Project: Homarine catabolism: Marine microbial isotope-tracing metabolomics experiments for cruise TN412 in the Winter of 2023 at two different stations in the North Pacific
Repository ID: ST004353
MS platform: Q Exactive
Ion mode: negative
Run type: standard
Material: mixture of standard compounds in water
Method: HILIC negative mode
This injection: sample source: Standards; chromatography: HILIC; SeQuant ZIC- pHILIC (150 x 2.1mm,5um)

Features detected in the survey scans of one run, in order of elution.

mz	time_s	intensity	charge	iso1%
166.952	1341	3.6e4	-	-
226.957	1341	2.8e4	-	-
214.081	1342	1.5e5	-	-
402.870	1342	2.4e4	-	-
141.000	1343	8.5e4	-	-
171.067	1343	3.9e4	-	-
262.912	1343	3.7e4	-	-
263.912	1343	3.6e4	-	-
96.008	1343	3.5e4	-	-
180.957	1343	3.3e4	-	-
61.027	1344	7.9e4	-	-
117.018	1344	5.5e4	-	-
296.908	1344	2.6e4	-	-
157.051	1346	4.8e4	-	-
221.439	1346	4.0e4	-	-
238.949	1346	3.7e4	-	-
258.944	1347	4.6e4	-	-
99.925	1347	3.0e4	-	-
146.024	1348	3.8e4	-	-
313.396	1348	2.8e4	-	-
61.003	1349	6.2e4	-	-
212.017	1349	4.2e4	-	-
254.924	1350	5.4e4	-	-
257.948	1350	3.4e4	-	-
211.945	1350	2.6e4	-	-
148.112	1350	6.0e4	-	-
186.933	1351	3.9e4	-	-
102.055	1351	3.0e4	-	-
133.051	1352	5.1e4	-	-
250.963	1352	3.3e4	-	-
119.024	1352	3.1e4	-	-
122.035	1353	1.3e5	-	-
134.035	1353	1.1e5	-	-
107.024	1353	1.1e5	-	-
66.008	1353	9.1e4	-	-
108.019	1353	8.0e4	-	-
93.008	1353	6.0e4	-	-
138.066	1353	5.1e4	-	-
261.913	1353	5.0e4	-	-
61.004	1354	5.9e4	-	-
112.984	1354	2.2e4	-	-
84.019	1355	3.0e4	-	-
149.046	1356	3.9e4	-	-
80.916	1356	3.4e4	-	-
164.046	1356	3.3e4	-	-
314.937	1356	2.6e4	-	-
61.027	1357	7.3e4	-	-
162.067	1357	5.7e4	-	-
230.955	1357	3.8e4	-	-
157.011	1357	3.6e4	-	-
140.046	1357	3.0e4	-	-
242.933	1357	3.0e4	-	-
105.045	1358	1.3e5	-	-
90.009	1358	5.7e4	-	-
114.019	1359	4.4e4	-	-
230.967	1359	4.2e4	-	-
150.959	1359	3.7e4	-	-
134.071	1359	2.7e4	-	-
214.080	1360	1.6e5	-	-
221.943	1360	5.6e4	-	-
143.070	1360	4.3e4	-	-
254.425	1360	4.2e4	-	-
238.949	1360	3.6e4	-	-
61.002	1361	1.3e5	-	-
312.398	1361	4.7e4	-	-
258.944	1361	4.1e4	-	-
264.911	1361	4.0e4	-	-
146.024	1361	3.1e4	-	-
151.039	1362	4.1e4	-	-
208.949	1363	5.8e4	-	-
312.897	1363	5.8e4	-	-
250.963	1363	3.5e4	-	-
134.960	1363	2.8e4	-	-
124.126	1363	2.3e4	-	-
300.924	1363	3.8e4	-	-
272.924	1363	3.3e4	-	-
283.630	1364	4.1e4	-	-
174.974	1364	3.0e4	-	-
133.032	1364	2.3e4	-	-
207.948	1365	4.9e4	-	-
253.925	1365	4.6e4	-	-
192.963	1366	5.8e4	-	-
131.035	1367	8.0e4	-	-
220.938	1367	5.5e4	-	-
133.051	1367	5.1e4	-	-
212.876	1367	4.0e4	-	-
119.024	1367	4.0e4	-	-
189.078	1367	3.7e4	-	-
102.988	1367	2.8e4	-	-
124.171	1367	2.6e4	-	-
123.019	1369	3.2e4	-	-
149.046	1369	3.1e4	-	-
213.074	1370	1.6e5	-	-
148.112	1370	4.4e4	-	-
99.019	1370	4.1e4	-	-
166.061	1370	4.1e4	-	-
211.278	1371	3.9e4	-	-
150.959	1371	3.4e4	-	-
100.003	1371	2.4e4	-	-
156.908	1372	6.2e4	-	-
